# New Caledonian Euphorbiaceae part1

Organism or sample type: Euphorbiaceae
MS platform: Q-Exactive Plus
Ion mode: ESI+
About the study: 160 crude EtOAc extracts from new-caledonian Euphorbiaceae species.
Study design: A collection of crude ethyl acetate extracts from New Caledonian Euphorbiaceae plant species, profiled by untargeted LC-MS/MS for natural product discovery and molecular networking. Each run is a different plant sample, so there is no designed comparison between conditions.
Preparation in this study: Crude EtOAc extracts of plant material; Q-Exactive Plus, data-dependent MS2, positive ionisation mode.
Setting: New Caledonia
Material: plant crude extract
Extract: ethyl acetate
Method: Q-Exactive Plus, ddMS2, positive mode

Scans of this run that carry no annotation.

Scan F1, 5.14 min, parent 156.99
133.975 18
126.956 2
125.003 23
116.973 2
115.964 100
110.071 3
106.992 17
97.008 7
92.948 11
78.997 3
74.938 31
72.938 2
64.088 2

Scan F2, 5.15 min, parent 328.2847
121.101 2
107.085 2
95.086 5
83.086 2
81.070 4
74.061 100
67.055 4
64.001 4
63.997 11
60.045 14
56.050 2

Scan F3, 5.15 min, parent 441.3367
215.143 21
187.148 13
149.133 14
147.117 13
137.132 100
135.117 18
133.101 13
123.117 45
121.101 18
109.101 47
107.086 13
95.086 90
81.070 69
69.070 17

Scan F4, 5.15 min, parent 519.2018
337.106 11
309.112 3
297.111 8
295.098 7
277.085 3
263.072 3
209.080 2
184.073 15
178.058 4
177.054 100
161.060 3
145.029 31
137.060 13
117.033 3

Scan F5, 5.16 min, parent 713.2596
311.090 9
297.112 2
283.096 3
178.058 3
177.054 100
151.038 2
145.028 44
117.034 3
89.038 2
63.927 3
63.923 20

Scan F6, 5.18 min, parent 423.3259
377.320 45
189.164 41
187.148 66
173.132 39
161.132 40
149.133 37
133.101 67
123.117 49
121.101 52
119.086 41
109.101 69
107.086 40
95.086 100
81.070 51

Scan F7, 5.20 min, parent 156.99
133.975 20
126.955 2
125.003 21
116.973 2
115.964 100
110.072 2
106.992 15
97.008 7
92.948 10
78.998 3
74.938 31

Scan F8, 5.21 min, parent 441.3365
223.132 15
215.143 15
199.148 14
173.132 16
149.132 16
137.132 95
133.101 15
123.117 45
121.102 19
109.101 42
107.086 17
95.086 100
81.070 73
69.070 16

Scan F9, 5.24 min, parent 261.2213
261.221 71
243.211 57
163.148 47
149.132 55
135.117 74
133.101 34
121.101 87
109.101 36
107.086 88
95.086 62
93.070 100
81.070 68
79.055 47
67.055 46

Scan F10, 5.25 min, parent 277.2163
277.216 22
149.132 44
135.117 100
133.101 14
121.101 82
109.101 15
107.086 67
95.086 39
93.070 91
83.086 13
81.070 47
79.055 49
69.070 15
67.055 25

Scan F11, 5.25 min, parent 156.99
133.975 20
125.003 18
115.964 100
110.072 2
106.992 14
97.008 6
92.948 11
78.998 3
74.938 31

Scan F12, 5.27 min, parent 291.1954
145.101 41
131.086 44
119.086 37
117.070 41
109.065 26
105.070 34
95.086 28
93.070 34
91.055 57
85.065 30
81.070 39
79.055 33
67.055 57
57.034 100

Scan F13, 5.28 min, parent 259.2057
259.205 45
199.148 29
185.132 50
173.132 71
171.117 30
159.117 100
147.117 44
145.101 45
143.085 29
133.101 72
131.086 43
119.086 39
117.070 39
105.070 42

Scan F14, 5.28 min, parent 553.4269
185.132 49
173.133 48
171.117 49
159.117 44
157.101 50
145.101 54
131.085 44
119.086 56
109.101 42
95.086 100
93.070 44
81.070 78
69.071 44
67.055 52

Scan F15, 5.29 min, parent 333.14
315.163 100
203.021 26
199.026 39
189.006 98
185.011 47
181.016 27
177.021 28
174.990 78
170.995 25
169.016 31
157.016 23
143.000 23
140.985 30
131.000 32

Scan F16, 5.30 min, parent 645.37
333.137 55
332.139 28
331.132 25
237.042 23
225.042 24
215.022 37
211.027 25
203.021 47
199.026 49
191.037 23
189.006 100
185.011 40
177.021 24
174.990 58

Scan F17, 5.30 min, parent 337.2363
337.235 71
277.216 20
195.100 20
139.112 18
133.102 18
123.117 44
121.101 25
109.102 19
107.086 26
95.086 23
93.070 28
81.070 100
69.071 20
67.055 63

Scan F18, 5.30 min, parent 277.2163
277.216 12
149.132 29
135.117 74
133.101 16
121.101 69
109.101 15
107.086 68
95.086 31
93.070 100
83.086 12
81.070 37
79.055 56
69.071 15
67.055 25

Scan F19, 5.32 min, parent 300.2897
300.290 100
282.279 4
104.071 61
102.055 1
93.070 1
85.102 5
83.086 2
71.086 13
58.066 32
57.071 18

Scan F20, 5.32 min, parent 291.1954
291.195 100
145.101 43
131.085 37
119.086 51
109.065 57
107.086 36
105.070 41
95.086 41
93.070 48
91.055 52
81.070 68
67.055 58
63.895 45
57.034 68

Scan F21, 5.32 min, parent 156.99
133.975 20
125.003 19
116.973 2
115.964 100
110.071 2
106.992 15
97.008 7
92.948 11
78.998 3
74.938 32

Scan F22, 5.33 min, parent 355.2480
308.899 35
291.196 100
137.096 56
135.117 32
125.096 36
123.081 74
121.101 41
119.086 32
109.102 49
107.086 45
95.086 64
93.070 53
81.070 82
67.055 57

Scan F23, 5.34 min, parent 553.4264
553.419 79
185.132 52
173.132 51
171.117 60
159.117 54
157.101 49
145.101 71
133.101 57
131.086 51
119.086 63
109.102 52
95.086 100
81.070 86
67.055 52

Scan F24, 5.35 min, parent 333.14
315.163 64
203.021 34
201.006 24
199.027 33
189.006 100
185.011 56
177.021 30
174.990 83
170.995 22
169.016 30
167.000 25
157.016 24
140.985 23
131.000 37

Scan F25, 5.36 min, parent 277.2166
149.133 26
135.117 62
133.101 14
121.101 61
109.101 17
107.086 67
105.070 11
95.086 26
93.070 100
81.070 36
79.055 55
69.070 17
67.055 25
55.055 13

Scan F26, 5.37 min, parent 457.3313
203.180 46
189.164 38
179.143 52
161.132 94
147.117 51
135.117 95
133.101 40
123.117 36
121.101 100
119.086 48
109.102 56
107.086 59
95.086 54
81.070 30

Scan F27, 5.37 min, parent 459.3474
441.336 45
423.326 100
405.316 60
195.174 54
187.112 21
173.133 46
135.117 24
133.101 23
123.117 22
121.101 32
111.117 22
109.102 34
107.086 20
95.086 50

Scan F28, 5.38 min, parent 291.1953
147.080 92
145.101 34
131.086 58
125.096 32
119.086 100
107.086 48
105.070 39
97.101 56
93.070 33
91.055 78
81.070 76
79.055 51
67.055 56
55.055 55

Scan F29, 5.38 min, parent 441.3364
441.336 47
424.329 19
423.326 100
405.315 67
329.247 16
253.195 17
195.174 37
173.132 42
133.101 16
123.117 16
121.101 18
111.117 24
109.101 21
95.086 38

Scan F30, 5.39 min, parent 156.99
133.975 21
125.003 17
116.973 2
115.964 100
106.992 14
97.008 6
92.949 10
78.998 2
74.938 32

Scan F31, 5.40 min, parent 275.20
275.200 75
147.117 50
145.101 30
133.101 100
131.085 25
119.086 51
107.086 17
105.070 73
95.086 21
93.070 20
91.055 45
81.070 29
69.070 18
67.055 21

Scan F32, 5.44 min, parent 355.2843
308.900 17
121.101 26
109.102 48
107.086 24
97.102 29
95.086 93
93.070 32
83.086 56
81.070 89
79.055 25
69.070 100
67.055 64
57.034 30
55.055 57

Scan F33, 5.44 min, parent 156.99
133.975 21
125.003 18
116.973 2
115.964 100
110.071 2
106.992 13
97.008 6
92.949 10
78.998 2
74.938 31

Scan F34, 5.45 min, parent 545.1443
545.144 11
488.105 10
487.102 60
471.108 43
470.099 21
460.112 22
459.107 100
456.083 18
445.092 30
444.083 12
441.099 16
429.100 22
428.087 11
427.081 26

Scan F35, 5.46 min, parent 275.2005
275.200 83
219.174 48
159.117 28
147.117 72
145.101 34
133.101 100
131.085 28
119.086 84
107.086 29
105.070 82
95.086 29
93.070 29
91.055 55
81.070 40

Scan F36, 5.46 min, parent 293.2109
219.174 100
133.101 19
131.086 15
121.101 18
119.086 21
107.086 20
105.070 18
95.086 24
93.070 22
91.054 13
81.070 29
79.055 20
67.055 18
57.034 22

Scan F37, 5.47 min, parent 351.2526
179.143 58
151.112 26
135.117 30
133.101 28
121.101 27
107.086 37
99.081 52
95.086 35
93.070 49
91.055 27
81.070 47
79.055 33
71.086 100
67.055 37

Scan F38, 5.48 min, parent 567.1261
468.179 7
467.072 35
466.065 43
451.041 10
114.098 6
74.060 7
64.011 100

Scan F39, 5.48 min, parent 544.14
502.126 8
487.102 59
472.077 8
471.109 37
470.100 21
459.107 100
456.084 18
455.076 9
445.092 28
444.083 13
441.099 15
429.100 21
427.081 26
414.073 8

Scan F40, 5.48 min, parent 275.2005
275.200 68
219.174 39
147.117 69
133.101 100
121.101 45
119.086 83
107.086 52
105.070 91
95.086 41
93.070 64
91.055 63
81.070 51
79.055 44
67.055 35

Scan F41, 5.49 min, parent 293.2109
220.178 37
219.174 100
133.101 30
121.101 20
119.086 32
107.086 39
105.070 27
95.086 39
93.070 37
91.055 28
81.070 54
79.055 27
67.055 26
57.034 29

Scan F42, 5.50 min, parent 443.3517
397.346 77
273.184 41
227.179 100
215.179 57
201.164 49
189.164 36
173.132 71
149.133 40
135.117 32
123.117 30
109.101 52
107.086 35
95.086 52
81.070 29

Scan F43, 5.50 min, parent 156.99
133.975 20
125.003 15
116.973 2
115.964 100
106.992 11
97.008 4
92.948 10
74.938 31

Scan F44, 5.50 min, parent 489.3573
221.153 73
203.179 100
189.163 50
187.148 22
177.163 38
175.148 43
149.132 21
135.117 20
133.101 25
121.101 27
109.101 19
107.086 27
95.086 33
64.005 50

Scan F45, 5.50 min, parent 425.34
221.153 73
203.179 100
189.164 54
177.164 40
175.148 93
163.148 40
149.132 51
147.117 40
133.101 42
121.101 49
109.101 54
107.086 58
95.086 85
81.070 38

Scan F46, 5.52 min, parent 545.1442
502.126 10
488.107 9
487.102 56
471.108 38
470.100 21
460.110 20
459.107 100
456.083 17
445.091 27
444.081 11
441.098 17
429.100 18
427.080 25
414.073 10

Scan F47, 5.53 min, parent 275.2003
275.200 100
149.096 67
147.117 75
133.101 95
131.086 33
119.086 75
107.086 49
105.070 90
95.086 36
93.070 37
91.055 60
81.070 39
79.055 37
67.055 37

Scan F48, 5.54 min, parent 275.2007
275.200 52
149.096 100
147.117 55
133.101 67
119.086 60
109.101 36
107.086 55
105.070 65
93.070 42
91.055 39
81.070 35
79.055 53
67.055 50
55.055 30

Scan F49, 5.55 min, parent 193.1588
193.159 83
175.148 64
137.096 24
135.117 64
133.101 42
123.117 28
119.086 31
109.102 23
109.065 100
107.086 42
95.086 23
95.050 31
93.070 33
69.070 28

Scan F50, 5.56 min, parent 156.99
133.975 21
125.003 16
115.964 100
110.071 2
106.992 11
97.008 4
92.948 10
78.998 2
74.938 30

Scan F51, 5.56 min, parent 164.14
164.143 100
133.954 2
131.974 16
121.101 2
115.943 2
113.964 67
107.086 3
100.025 2
99.948 2
93.070 2
90.948 8
81.070 2
72.938 18

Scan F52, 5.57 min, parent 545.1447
545.143 9
487.102 58
471.106 42
470.099 19
460.112 23
459.107 100
456.086 19
445.090 30
444.084 10
441.101 11
429.101 25
427.081 27
414.074 9
63.904 27

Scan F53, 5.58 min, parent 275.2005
275.201 85
149.096 95
147.117 54
133.101 100
119.086 88
109.101 35
107.086 56
105.070 77
93.070 43
91.055 47
81.070 49
79.055 55
67.055 46
55.055 34

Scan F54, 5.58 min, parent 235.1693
235.169 100
180.110 2
179.107 45
179.071 3
161.132 6
133.101 2
121.101 3
119.085 3
107.086 3
95.086 4
93.070 3
81.070 3
67.055 2
57.071 34

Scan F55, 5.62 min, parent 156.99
133.975 21
125.003 12
115.964 100
106.992 10
97.008 4
92.948 10
74.938 30

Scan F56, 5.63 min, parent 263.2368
263.237 25
245.226 21
133.101 23
123.117 25
121.101 25
109.101 63
107.086 17
95.086 100
93.070 22
83.086 22
81.070 100
69.070 16
67.055 65
57.071 18

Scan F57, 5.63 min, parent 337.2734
133.101 16
123.117 25
121.101 23
109.101 56
107.086 21
97.101 28
95.086 92
93.070 23
83.086 38
81.070 100
69.070 51
67.055 70
57.034 31
55.055 26

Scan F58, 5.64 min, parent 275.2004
275.201 86
159.117 30
149.096 30
147.117 60
133.101 100
119.086 88
107.086 33
105.070 81
95.086 27
93.070 34
91.055 48
81.070 38
79.055 30
67.055 33

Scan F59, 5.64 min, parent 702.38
702.376 52
541.321 5
540.323 47
539.320 100
347.094 6
185.041 2

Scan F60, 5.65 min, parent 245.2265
245.226 100
175.148 54
163.148 52
161.132 84
147.117 47
133.101 83
121.101 78
119.086 47
107.086 47
105.070 33
95.086 74
93.070 53
81.070 53
67.055 39

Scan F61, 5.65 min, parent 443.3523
177.165 40
173.133 45
161.132 37
159.117 32
147.117 40
135.117 55
133.101 48
121.101 85
119.086 42
109.101 80
107.086 61
95.086 100
81.070 42
69.070 36

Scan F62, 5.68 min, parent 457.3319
187.148 43
177.164 51
173.133 30
161.132 30
147.117 37
137.133 32
135.117 43
133.101 44
121.101 74
119.086 34
109.101 85
107.086 59
95.086 100
81.070 41

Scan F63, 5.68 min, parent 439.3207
203.179 42
189.163 60
177.164 29
161.132 28
149.132 24
147.117 34
135.117 36
133.101 41
121.101 73
119.086 30
109.101 69
107.086 62
95.086 100
81.070 39

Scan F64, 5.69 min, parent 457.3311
187.148 29
177.163 50
173.133 26
147.117 30
137.132 32
135.117 31
133.101 30
127.112 31
121.101 66
119.086 25
109.101 77
107.086 47
95.086 100
81.070 38

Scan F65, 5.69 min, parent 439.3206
203.179 31
189.164 53
177.164 34
161.132 29
149.132 29
147.117 43
135.117 38
133.101 43
123.117 32
121.101 85
109.101 63
107.086 66
95.086 100
81.070 46

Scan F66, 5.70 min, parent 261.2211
261.221 70
243.211 79
163.148 43
149.132 50
147.117 43
145.101 44
135.117 75
121.101 100
107.086 79
95.086 74
93.070 99
81.070 79
79.055 50
67.055 48

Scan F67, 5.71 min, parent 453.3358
201.164 51
187.148 65
161.132 51
159.116 47
147.117 42
145.101 40
133.101 50
123.117 43
121.101 58
119.086 71
109.101 67
107.086 55
95.086 100
81.070 54

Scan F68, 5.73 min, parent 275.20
275.201 61
147.117 32
133.101 68
131.085 20
119.086 100
107.086 29
105.070 85
95.086 24
93.070 25
91.055 41
81.070 28
79.055 26
67.055 23
55.055 19

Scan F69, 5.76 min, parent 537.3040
537.304 100
297.249 4
128.038 4
114.092 3
64.981 29

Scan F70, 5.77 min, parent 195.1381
195.138 26
159.116 27
149.132 24
135.117 62
133.101 30
107.086 30
95.086 60
93.070 64
91.055 31
83.050 25
81.070 100
81.034 60
79.055 32
67.055 54

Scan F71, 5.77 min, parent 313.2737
218.868 13
123.116 10
109.101 17
97.102 14
95.086 40
85.102 40
83.086 21
81.070 23
71.086 68
69.070 19
67.055 17
57.071 100
57.034 25
55.055 9

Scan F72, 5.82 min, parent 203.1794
203.179 100
175.148 18
161.132 35
147.117 82
133.101 70
121.101 21
119.086 39
109.101 41
107.086 25
105.070 57
95.086 44
84.960 22
81.070 22
69.070 15

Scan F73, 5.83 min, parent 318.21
318.212 100
254.257 8
247.153 10
188.206 7
150.093 7
119.086 9
103.989 7
97.992 8
95.086 11
86.974 8
83.086 9
81.070 9
69.070 7
56.965 11

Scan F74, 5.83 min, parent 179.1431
179.143 82
161.132 28
133.101 30
119.086 44
105.070 26
97.065 40
95.086 89
93.070 46
91.055 43
83.050 38
81.070 100
79.055 62
67.055 81
55.055 22

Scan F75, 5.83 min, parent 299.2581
147.116 30
135.117 15
133.101 35
121.101 24
109.101 42
107.086 28
97.102 60
95.086 65
93.070 29
83.086 79
81.070 79
69.070 100
67.055 47
55.055 32

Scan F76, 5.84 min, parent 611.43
546.279 3
545.276 14
533.845 3
512.345 3
511.339 41
481.268 3
353.215 18
336.208 6
335.207 76
324.283 3
318.212 5
317.209 100
297.788 3
240.015 3

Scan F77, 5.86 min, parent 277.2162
277.216 23
235.169 18
149.132 23
135.117 69
121.101 55
119.086 17
107.086 62
95.086 35
93.070 100
81.070 55
79.055 48
71.086 29
69.071 18
67.055 28

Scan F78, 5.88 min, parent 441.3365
189.164 52
175.148 41
161.133 89
159.117 58
147.117 59
145.101 49
135.117 57
133.101 57
121.101 65
119.086 49
109.101 78
107.086 69
95.086 100
81.071 45

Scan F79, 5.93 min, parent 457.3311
393.315 43
229.195 100
215.179 32
175.148 34
163.148 33
161.133 36
149.132 72
147.117 42
135.117 49
121.101 44
109.101 40
107.086 50
95.086 60
81.070 38

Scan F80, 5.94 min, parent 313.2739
313.274 11
109.101 14
97.102 11
95.086 34
89.060 7
85.102 43
83.086 19
81.070 23
71.086 70
69.070 16
67.055 13
57.071 100
57.034 29
55.055 9

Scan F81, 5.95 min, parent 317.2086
317.208 100
249.508 7
237.810 7
164.235 5
106.244 5
101.815 7
96.767 14
84.329 6
64.101 78

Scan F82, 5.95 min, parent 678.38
678.376 57
517.326 3
516.323 40
515.320 100
347.095 6

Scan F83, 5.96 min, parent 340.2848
135.117 23
121.101 25
109.101 39
97.102 58
95.086 74
93.070 29
83.086 82
81.070 79
71.086 34
69.071 100
67.055 51
57.071 33
57.034 28
55.055 53

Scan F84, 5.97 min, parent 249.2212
249.222 52
151.112 75
109.101 34
107.086 41
95.086 58
95.050 81
93.070 49
83.050 33
81.070 95
81.034 100
79.055 44
69.071 95
67.055 79
55.055 51

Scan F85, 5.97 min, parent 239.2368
123.117 3
109.101 15
97.102 9
96.089 3
95.086 52
85.102 23
83.086 19
81.070 30
71.086 60
69.070 19
67.055 26
57.071 100
55.055 13
53.003 3

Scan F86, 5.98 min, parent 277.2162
277.216 54
151.112 41
133.101 39
109.101 35
107.086 67
105.070 45
95.086 40
95.050 73
93.070 100
81.070 86
81.034 91
79.055 71
69.070 75
67.055 94

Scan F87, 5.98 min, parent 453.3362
313.274 86
289.216 75
201.164 79
187.148 78
175.148 59
159.117 49
147.117 49
135.117 61
133.101 70
121.101 79
119.086 78
109.101 74
107.086 68
95.086 100

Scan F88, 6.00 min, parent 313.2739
313.274 13
109.101 19
97.102 11
95.086 35
89.060 6
85.102 43
83.086 18
81.070 25
71.086 76
69.071 17
67.055 16
57.071 100
57.034 32
55.055 9

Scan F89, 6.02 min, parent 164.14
164.143 100
135.104 1
133.954 2
131.974 19
115.943 2
113.964 65
107.086 3
100.025 3
99.948 2
90.948 7
81.070 1
72.938 17
63.980 4

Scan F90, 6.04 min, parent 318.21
318.211 100
221.986 15
199.133 8
198.970 14
174.998 7
172.007 8
147.081 10
133.102 10
109.101 13
95.086 16
81.070 12
67.055 8
60.045 16
57.071 12

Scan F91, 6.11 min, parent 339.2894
191.001 23
135.117 28
121.101 33
109.101 33
97.102 60
95.086 69
93.070 22
83.086 78
81.070 60
69.070 100
67.055 40
57.071 41
57.034 39
55.055 47
